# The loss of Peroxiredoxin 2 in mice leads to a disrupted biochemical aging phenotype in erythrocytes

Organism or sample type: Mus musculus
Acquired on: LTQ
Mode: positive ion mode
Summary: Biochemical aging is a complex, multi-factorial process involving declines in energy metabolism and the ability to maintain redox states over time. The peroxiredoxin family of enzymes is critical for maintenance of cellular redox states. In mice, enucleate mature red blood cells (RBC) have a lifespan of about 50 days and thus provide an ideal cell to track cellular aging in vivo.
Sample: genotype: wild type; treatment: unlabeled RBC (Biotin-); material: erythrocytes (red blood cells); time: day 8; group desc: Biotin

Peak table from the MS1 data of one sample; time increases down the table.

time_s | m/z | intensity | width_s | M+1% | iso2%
162 | 377.1 | 9.1e3 | 2 | - | -
162 | 401.3 | 8.5e3 | 15 | - | -
163 | 209.1 | 4.1e4 | 2 | - | -
163 | 299.1 | 1.4e4 | 4 | - | -
163 | 193.1 | 1.3e4 | 6 | - | -
163 | 156.1 | 2.3e4 | 2 | - | -
163 | 325.3 | 1.3e4 | 18 | - | -
163 | 264.1 | 8.8e3 | 5 | - | -
164 | 329.2 | 1.7e4 | 4 | - | -
164 | 225.1 | 1.6e4 | 7 | - | -
164 | 653.9 | 1.3e4 | 3 | 60 | -
164 | 330.9 | 3.3e4 | 4 | 35 | -
164 | 158.1 | 2.4e4 | 8 | - | -
164 | 285.3 | 1.7e4 | 2 | - | -
164 | 284.2 | 1.6e4 | 2 | - | -
164 | 385.6 | 1.5e4 | 3 | - | -
164 | 259.1 | 1.5e4 | 10 | - | -
164 | 306.1 | 1.4e4 | 3 | - | -
164 | 367.8 | 1.3e4 | 2 | - | -
164 | 370.9 | 1.2e4 | 3 | - | -
164 | 346.0 | 1.1e4 | 5 | - | -
164 | 410.9 | 9.5e3 | 4 | - | -
164 | 477.8 | 5.8e4 | 3 | 41 | 16
164 | 594.1 | 3.2e4 | 2 | 43 | 18
164 | 233.3 | 3.0e4 | 13 | - | -
164 | 333.1 | 2.2e4 | 2 | - | -
164 | 397.0 | 1.6e4 | 3 | - | -
164 | 522.2 | 1.5e4 | 3 | - | -
164 | 347.9 | 1.5e4 | 2 | - | -
164 | 663.7 | 1.5e4 | 2 | - | -
164 | 308.1 | 1.3e4 | 8 | - | -
164 | 369.9 | 1.3e4 | 2 | - | -
164 | 661.9 | 1.1e4 | 4 | - | -
164 | 850.5 | 1.1e4 | 3 | - | -
164 | 415.3 | 1.0e4 | 3 | - | -
164 | 340.0 | 8.5e3 | 5 | - | -
164 | 700.8 | 8.4e3 | 2 | - | -
165 | 222.1 | 5.9e4 | 2 | - | -
165 | 353.1 | 2.5e4 | 2 | - | -
165 | 349.9 | 2.4e4 | 3 | - | -
165 | 853.5 | 2.1e4 | 2 | - | -
165 | 231.0 | 1.8e4 | 19 | - | -
165 | 499.9 | 1.7e4 | 3 | - | -
165 | 387.6 | 1.6e4 | 2 | - | -
165 | 350.9 | 1.6e4 | 2 | 36 | -
165 | 367.3 | 1.6e4 | 3 | - | -
165 | 652.9 | 1.4e4 | 2 | - | -
165 | 333.8 | 1.3e4 | 3 | - | -
165 | 384.1 | 1.2e4 | 3 | - | -
165 | 415.7 | 1.2e4 | 3 | - | -
165 | 311.0 | 1.2e4 | 2 | - | -
165 | 355.1 | 1.1e4 | 3 | - | -
165 | 408.0 | 9.0e3 | 3 | - | -
165 | 375.9 | 8.6e3 | 4 | - | -
165 | 610.1 | 8.2e3 | 4 | - | -
165 | 108.2 | 8.0e3 | 7 | - | -
165 | 380.1 | 7.8e3 | 3 | - | -
165 | 497.9 | 2.1e4 | 3 | - | -
165 | 500.8 | 1.8e4 | 3 | - | -
165 | 310.0 | 1.2e4 | 5 | - | -
165 | 361.9 | 1.1e4 | 2 | - | -
165 | 463.7 | 9.0e3 | 3 | - | -
165 | 335.2 | 8.8e3 | 5 | - | -
165 | 422.1 | 8.5e3 | 3 | - | -
166 | 224.0 | 3.2e4 | 11 | - | -
166 | 387.0 | 1.4e4 | 3 | - | -
166 | 312.2 | 9.2e3 | 8 | - | -
166 | 313.0 | 1.6e4 | 30 | - | -
167 | 170.1 | 2.3e4 | 25 | - | -
167 | 116.2 | 1.9e4 | 55 | - | -
167 | 328.2 | 1.2e4 | 3 | - | -
167 | 309.1 | 9.3e3 | 3 | - | -
167 | 316.1 | 8.5e3 | 10 | - | -
168 | 188.1 | 3.6e4 | 10 | - | -
168 | 272.1 | 1.4e4 | 13 | - | -
168 | 302.0 | 1.1e4 | 7 | - | -
168 | 165.0 | 3.7e4 | 47 | - | -
168 | 458.8 | 1.8e4 | 2 | 21 | -
168 | 303.4 | 1.2e4 | 4 | - | -
169 | 257.1 | 1.9e4 | 2 | - | -
169 | 252.0 | 1.8e4 | 2 | - | -
169 | 270.1 | 1.7e4 | 2 | - | -
169 | 323.3 | 1.1e4 | 10 | - | -
169 | 560.2 | 2.0e4 | 2 | 18 | 8
169 | 318.1 | 1.3e4 | 3 | - | -
169 | 339.3 | 1.1e4 | 3 | - | -
169 | 340.2 | 1.9e4 | 2 | - | -
169 | 126.2 | 1.3e4 | 25 | - | -
169 | 341.2 | 1.0e4 | 2 | - | -
169 | 411.3 | 1.0e4 | 5 | 40 | -
170 | 121.1 | 4.5e4 | 11 | - | -
170 | 500.1 | 1.4e4 | 3 | 41 | -
170 | 240.1 | 1.3e4 | 12 | - | -
170 | 411.7 | 1.0e4 | 7 | 39 | -
171 | 458.9 | 1.7e4 | 2 | 29 | -
171 | 123.1 | 3.3e4 | 48 | - | -
171 | 385.2 | 1.0e4 | 2 | - | -
172 | 407.3 | 1.6e4 | 3 | - | -
172 | 418.4 | 1.0e4 | 4 | - | -
172 | 166.1 | 7.4e4 | 12 | - | -
172 | 396.1 | 2.7e4 | 25 | - | -
172 | 416.2 | 1.9e4 | 2 | - | -
172 | 417.3 | 1.2e4 | 8 | - | -
173 | 113.2 | 9.7e3 | 11 | - | -
173 | 210.9 | 3.1e4 | 3 | - | -
174 | 193.2 | 1.9e4 | 11 | - | -
174 | 419.1 | 1.2e4 | 5 | - | -
175 | 243.1 | 1.0e4 | 10 | - | -
175 | 273.1 | 9.3e3 | 11 | - | -
175 | 391.0 | 3.8e4 | 11 | - | -
175 | 207.1 | 1.8e4 | 12 | - | -
175 | 191.1 | 1.7e4 | 12 | - | -
176 | 347.2 | 1.8e4 | 2 | - | -
176 | 348.1 | 1.4e4 | 3 | - | -
176 | 415.2 | 1.1e4 | 2 | - | -
176 | 366.0 | 8.6e3 | 1 | - | -
176 | 364.3 | 8.1e3 | 3 | - | -
176 | 383.2 | 8.2e3 | 12 | - | -
177 | 303.9 | 2.8e4 | 3 | - | -
177 | 127.2 | 1.8e4 | 86 | - | -
177 | 394.4 | 1.0e4 | 3 | - | -
177 | 358.8 | 9.2e3 | 5 | - | -
177 | 640.0 | 7.9e3 | 4 | - | -
177 | 523.7 | 7.7e3 | 2 | - | -
177 | 266.0 | 4.0e4 | 2 | - | -
177 | 305.8 | 2.7e4 | 2 | 31 | -
177 | 377.0 | 2.4e4 | 4 | - | -
177 | 372.2 | 2.3e4 | 2 | - | -
177 | 637.6 | 1.8e4 | 2 | 16 | -
177 | 374.8 | 1.7e4 | 3 | - | -
177 | 521.7 | 1.5e4 | 2 | - | -
177 | 345.9 | 1.3e4 | 5 | - | -
177 | 328.0 | 1.1e4 | 3 | - | -
177 | 590.6 | 9.6e3 | 2 | - | -
177 | 431.0 | 8.7e3 | 4 | - | -
177 | 489.7 | 6.3e4 | 2 | - | -
177 | 268.1 | 3.0e4 | 2 | - | -
177 | 587.9 | 1.8e4 | 2 | 44 | -
177 | 377.7 | 1.6e4 | 2 | - | -
177 | 349.9 | 1.2e4 | 2 | - | -
177 | 373.1 | 1.2e4 | 3 | - | -
177 | 411.2 | 1.1e4 | 6 | - | -
177 | 352.0 | 1.1e4 | 2 | - | -
177 | 385.4 | 1.0e4 | 4 | - | -
177 | 596.5 | 1.0e4 | 2 | - | -
177 | 429.7 | 9.9e3 | 3 | - | -
177 | 592.5 | 9.8e3 | 3 | - | -
177 | 356.1 | 8.6e3 | 3 | - | -
177 | 498.9 | 7.7e3 | 3 | - | -
177 | 598.4 | 7.7e3 | 2 | - | -
178 | 384.1 | 9.7e3 | 4 | - | -
178 | 215.1 | 2.8e4 | 11 | - | -
178 | 426.0 | 9.0e3 | 9 | 40 | -
178 | 349.1 | 8.2e3 | 2 | - | -
179 | 214.0 | 4.9e4 | 2 | - | -
179 | 216.1 | 2.9e4 | 12 | - | -
179 | 274.0 | 1.2e4 | 11 | - | -
179 | 256.1 | 2.1e4 | 8 | - | -
179 | 258.1 | 1.1e4 | 10 | - | -
179 | 654.0 | 8.3e3 | 2 | 29 | -
179 | 388.1 | 8.0e3 | 3 | - | -
180 | 142.1 | 4.0e4 | 2 | - | -
180 | 213.1 | 2.2e4 | 5 | - | -
180 | 206.1 | 3.5e4 | 25 | - | -
180 | 143.1 | 2.5e4 | 24 | - | -
180 | 451.2 | 1.1e4 | 2 | - | -
180 | 515.1 | 8.9e3 | 2 | - | -
180 | 310.0 | 7.7e3 | 5 | - | -
181 | 460.2 | 1.9e4 | 2 | 23 | 26
181 | 316.0 | 1.1e4 | 5 | - | -
181 | 531.1 | 1.1e4 | 2 | - | -
181 | 320.0 | 9.0e3 | 4 | - | -
182 | 121.1 | 3.6e4 | 12 | - | -
182 | 138.2 | 1.4e4 | 47 | - | -
182 | 411.0 | 8.3e3 | 5 | - | -
182 | 360.2 | 1.8e4 | 2 | - | -
182 | 243.1 | 1.1e4 | 7 | - | -
182 | 113.2 | 9.8e3 | 10 | - | -
182 | 363.1 | 7.9e3 | 4 | - | -
183 | 394.4 | 1.8e4 | 2 | - | -
183 | 347.1 | 7.7e3 | 6 | - | -
184 | 769.1 | 1.4e4 | 2 | - | -
184 | 348.1 | 9.0e3 | 3 | - | -
184 | 378.9 | 7.6e3 | 3 | - | -
184 | 390.3 | 8.4e3 | 5 | - | -
185 | 312.1 | 8.4e3 | 10 | - | -
185 | 120.1 | 7.7e3 | 13 | - | -
186 | 416.2 | 1.4e4 | 2 | - | -
186 | 321.2 | 9.9e3 | 3 | - | -
187 | 207.0 | 2.4e4 | 35 | - | -
187 | 412.0 | 7.8e3 | 4 | - | -
187 | 195.0 | 6.1e4 | 36 | - | -
187 | 338.1 | 8.7e3 | 3 | - | -
188 | 210.0 | 5.1e4 | 28 | - | -
188 | 104.2 | 2.2e4 | 35 | - | -
188 | 293.2 | 7.7e3 | 2 | - | -
188 | 227.0 | 2.7e4 | 3 | - | -
188 | 504.2 | 1.2e4 | 2 | 15 | -
188 | 410.2 | 9.4e3 | 3 | - | -
188 | 411.2 | 8.1e3 | 4 | - | -
190 | 454.2 | 3.2e4 | 3 | - | -
190 | 462.0 | 1.4e4 | 3 | - | -
190 | 390.3 | 9.7e3 | 5 | - | -
190 | 360.2 | 8.2e3 | 3 | - | -
190 | 470.5 | 3.6e4 | 3 | - | -
190 | 255.1 | 3.2e4 | 3 | - | -
190 | 348.1 | 2.2e4 | 2 | - | -
190 | 262.1 | 1.7e4 | 8 | - | -
190 | 317.0 | 1.4e4 | 2 | - | -
190 | 345.1 | 9.1e3 | 6 | - | -
191 | 275.9 | 7.7e4 | 3 | 27 | -
191 | 304.2 | 4.2e4 | 2 | 25 | -
191 | 248.1 | 1.8e4 | 6 | - | -
191 | 319.1 | 1.0e4 | 4 | - | -
191 | 451.7 | 1.0e4 | 2 | 47 | -
191 | 311.9 | 7.7e3 | 2 | - | -
192 | 250.4 | 1.0e4 | 3 | - | -
192 | 315.2 | 9.7e3 | 8 | - | -
192 | 140.2 | 8.4e3 | 15 | - | -
193 | 119.1 | 1.8e4 | 34 | - | -
193 | 320.2 | 1.1e4 | 3 | - | -
193 | 410.2 | 1.1e4 | 3 | - | -
193 | 172.2 | 6.0e4 | 6 | - | -
193 | 189.0 | 2.5e4 | 9 | - | -
193 | 460.2 | 1.4e4 | 2 | - | -
193 | 113.2 | 9.2e3 | 20 | - | -
194 | 520.2 | 5.3e4 | 3 | 34 | 7
194 | 242.2 | 1.5e4 | 5 | - | -
194 | 462.1 | 9.5e3 | 4 | - | -
194 | 534.2 | 7.3e4 | 2 | 27 | 10
194 | 226.1 | 2.4e4 | 4 | - | -
194 | 539.3 | 8.3e3 | 2 | - | -
195 | 442.0 | 7.9e4 | 2 | 35 | 16
195 | 441.4 | 1.8e4 | 3 | - | -
195 | 464.2 | 1.0e4 | 3 | 36 | -
195 | 548.2 | 9.7e3 | 2 | - | -
195 | 303.2 | 7.8e3 | 2 | - | -
196 | 361.1 | 4.5e4 | 2 | 23 | -
196 | 296.0 | 2.9e4 | 3 | - | -
196 | 378.2 | 1.3e4 | 2 | - | -
196 | 349.1 | 1.0e4 | 2 | - | -
196 | 160.2 | 2.2e4 | 22 | - | -
197 | 517.1 | 9.2e3 | 3 | 36 | -
197 | 121.1 | 3.2e4 | 13 | - | -
197 | 394.4 | 1.1e4 | 4 | - | -
198 | 321.2 | 9.2e3 | 2 | - | -
198 | 231.1 | 1.7e4 | 18 | - | -
198 | 260.0 | 1.5e4 | 10 | - | -
198 | 411.6 | 1.4e4 | 4 | - | -
199 | 560.3 | 1.0e4 | 2 | 42 | 25
199 | 315.0 | 9.0e3 | 12 | - | -
199 | 302.1 | 1.3e4 | 4 | - | -
199 | 253.1 | 1.0e4 | 22 | - | -
200 | 564.3 | 6.1e4 | 2 | 24 | 7
201 | 578.3 | 5.1e4 | 2 | - | -
201 | 583.5 | 8.7e3 | 2 | 35 | -
201 | 504.3 | 8.5e3 | 2 | 15 | -
201 | 101.2 | 1.4e4 | 47 | - | -
201 | 273.1 | 1.1e4 | 13 | - | -
201 | 592.3 | 7.7e3 | 2 | - | -
202 | 174.1 | 4.4e4 | 47 | - | -
202 | 208.1 | 2.6e4 | 20 | - | -
203 | 114.2 | 5.3e4 | 145 | - | -
203 | 259.5 | 1.7e4 | 2 | - | -
204 | 211.0 | 2.9e4 | 4 | - | -
204 | 341.2 | 1.1e4 | 2 | - | -
205 | 191.1 | 1.9e4 | 34 | - | -
205 | 233.3 | 2.6e4 | 10 | - | -
205 | 284.1 | 1.2e4 | 11 | - | -
205 | 312.3 | 8.5e3 | 8 | - | -
205 | 400.2 | 7.7e3 | 2 | - | -
205 | 192.1 | 5.1e4 | 2 | - | -
205 | 608.3 | 4.8e4 | 2 | - | -
205 | 175.0 | 3.9e4 | 34 | - | -
205 | 260.0 | 1.3e4 | 10 | - | -
206 | 146.1 | 4.3e4 | 3 | - | -
206 | 622.3 | 3.5e4 | 2 | 36 | -
206 | 320.2 | 2.1e4 | 2 | 35 | -
206 | 129.1 | 3.7e4 | 36 | - | -
206 | 251.1 | 1.9e4 | 22 | - | -
206 | 378.0 | 8.6e3 | 1 | 39 | -
207 | 295.2 | 2.1e4 | 6 | - | -
207 | 323.3 | 1.3e4 | 22 | - | -
207 | 190.1 | 2.9e4 | 21 | - | -
208 | 157.1 | 2.6e4 | 21 | - | -
208 | 272.1 | 1.5e4 | 21 | - | -
208 | 176.0 | 4.4e4 | 7 | - | -
208 | 128.2 | 1.9e4 | 7 | - | -
209 | 167.0 | 4.4e4 | 48 | - | -
209 | 149.0 | 4.1e4 | 36 | - | -
209 | 374.1 | 7.7e3 | 3 | - | -
209 | 158.2 | 2.2e4 | 22 | - | -
209 | 383.1 | 7.7e3 | 5 | - | -
210 | 159.1 | 2.9e4 | 22 | - | -
210 | 312.4 | 9.1e3 | 3 | - | -
210 | 261.1 | 7.9e3 | 19 | - | -
210 | 178.1 | 3.0e4 | 22 | - | -
210 | 463.8 | 2.8e4 | 2 | - | -
210 | 470.0 | 2.1e4 | 2 | 18 | -
210 | 335.2 | 3.3e4 | 2 | - | -
210 | 652.3 | 3.3e4 | 2 | 34 | 8
210 | 278.3 | 2.5e4 | 22 | - | -
210 | 441.1 | 9.6e3 | 2 | - | -
211 | 164.0 | 4.6e4 | 48 | - | -
211 | 342.2 | 3.2e4 | 2 | - | -
211 | 177.0 | 3.1e4 | 34 | - | -
211 | 666.3 | 1.8e4 | 2 | - | -
211 | 259.3 | 9.8e3 | 4 | - | -
211 | 370.3 | 9.7e3 | 2 | - | -
211 | 319.1 | 8.8e3 | 3 | - | -
211 | 141.2 | 2.0e4 | 8 | - | -
211 | 389.2 | 1.2e4 | 3 | - | -
211 | 390.4 | 1.1e4 | 7 | - | -
212 | 307.4 | 7.9e3 | 5 | - | -
212 | 297.9 | 3.4e4 | 2 | - | -
212 | 297.0 | 2.5e4 | 10 | - | -
212 | 294.1 | 1.6e4 | 3 | - | -
212 | 265.1 | 1.6e4 | 1 | - | -
212 | 332.0 | 1.6e4 | 5 | - | -
212 | 290.1 | 1.5e4 | 2 | - | -
212 | 283.1 | 1.2e4 | 23 | - | -
212 | 334.1 | 1.0e4 | 5 | - | -
212 | 306.1 | 9.0e3 | 6 | - | -
213 | 449.0 | 4.1e4 | 2 | 42 | -
213 | 426.2 | 3.9e4 | 3 | - | -
213 | 612.9 | 3.3e4 | 2 | - | -
213 | 582.2 | 3.1e4 | 1 | 24 | -
213 | 220.1 | 3.1e4 | 2 | - | -
213 | 450.8 | 2.7e4 | 2 | - | -
213 | 420.1 | 2.1e4 | 2 | - | -
213 | 336.2 | 1.4e4 | 5 | - | -
213 | 614.7 | 7.8e3 | 2 | - | -
213 | 425.1 | 6.4e4 | 3 | - | -
213 | 361.8 | 5.7e4 | 2 | - | -
213 | 417.2 | 4.2e4 | 3 | - | -
213 | 384.9 | 4.0e4 | 3 | - | -
213 | 597.9 | 3.7e4 | 3 | - | -
213 | 598.8 | 3.0e4 | 2 | - | -
213 | 592.5 | 2.4e4 | 2 | - | -
213 | 600.9 | 2.3e4 | 2 | - | -
213 | 517.0 | 2.2e4 | 2 | 41 | -
213 | 604.2 | 2.0e4 | 3 | 50 | -
213 | 606.8 | 2.0e4 | 2 | - | -
213 | 431.2 | 1.3e4 | 4 | - | -
213 | 430.1 | 1.3e4 | 4 | - | -
213 | 472.1 | 9.2e3 | 1 | - | -
213 | 579.9 | 8.0e4 | 1 | 56 | -
213 | 314.9 | 7.7e4 | 2 | - | -
213 | 424.2 | 6.4e4 | 2 | - | -
213 | 594.9 | 6.2e4 | 2 | 46 | -
213 | 179.3 | 6.0e4 | 3 | - | -
213 | 611.0 | 5.6e4 | 3 | 62 | -
213 | 219.1 | 5.1e4 | 3 | - | -
213 | 607.7 | 3.8e4 | 3 | 22 | -
213 | 416.2 | 3.7e4 | 2 | - | -
213 | 359.3 | 3.7e4 | 3 | - | -
213 | 316.0 | 2.8e4 | 2 | - | -
213 | 429.3 | 2.3e4 | 2 | - | -
213 | 221.0 | 2.1e4 | 9 | - | -
213 | 602.8 | 1.8e4 | 2 | - | -
213 | 399.3 | 1.6e4 | 4 | - | -
213 | 337.1 | 1.6e4 | 3 | - | -
213 | 773.0 | 1.2e4 | 2 | - | -
213 | 460.2 | 1.1e4 | 3 | - | -
213 | 431.8 | 1.1e4 | 3 | - | -
213 | 404.3 | 1.0e4 | 2 | - | -
214 | 360.0 | 6.3e4 | 3 | - | -
214 | 445.0 | 5.4e4 | 2 | - | -
214 | 427.2 | 5.2e4 | 2 | 42 | -
214 | 241.0 | 5.1e4 | 2 | - | -
214 | 415.2 | 5.0e4 | 2 | - | -
214 | 594.2 | 4.1e4 | 2 | - | -
214 | 596.8 | 2.9e4 | 2 | - | -
214 | 301.1 | 2.6e4 | 4 | - | -
214 | 422.2 | 1.7e4 | 3 | - | -
214 | 437.2 | 1.6e4 | 2 | - | -
214 | 358.6 | 1.0e4 | 2 | - | -
214 | 618.9 | 1.0e4 | 4 | - | -
214 | 407.7 | 1.0e4 | 3 | - | -
214 | 466.1 | 8.7e3 | 5 | - | -
214 | 458.8 | 7.9e3 | 4 | - | -
214 | 578.2 | 2.9e4 | 1 | - | -
214 | 444.1 | 2.5e4 | 4 | - | -
214 | 419.1 | 2.3e4 | 3 | - | -
214 | 414.1 | 2.3e4 | 3 | - | -
214 | 456.5 | 1.7e4 | 3 | - | -
214 | 605.9 | 1.4e4 | 4 | - | -
214 | 563.2 | 1.3e4 | 2 | - | -
214 | 339.0 | 9.5e3 | 4 | - | -
214 | 565.2 | 8.1e3 | 3 | - | -
215 | 289.0 | 2.6e4 | 4 | - | -
215 | 311.9 | 2.2e4 | 4 | - | -
215 | 451.9 | 1.0e4 | 3 | - | -
215 | 464.0 | 6.7e4 | 3 | 25 | -
215 | 357.2 | 5.2e4 | 2 | 24 | -
215 | 226.1 | 2.3e4 | 6 | - | -
215 | 310.9 | 2.1e4 | 3 | - | -
215 | 291.1 | 1.7e4 | 4 | - | -
215 | 265.1 | 1.7e4 | 5 | - | -
215 | 335.1 | 1.4e4 | 2 | - | -
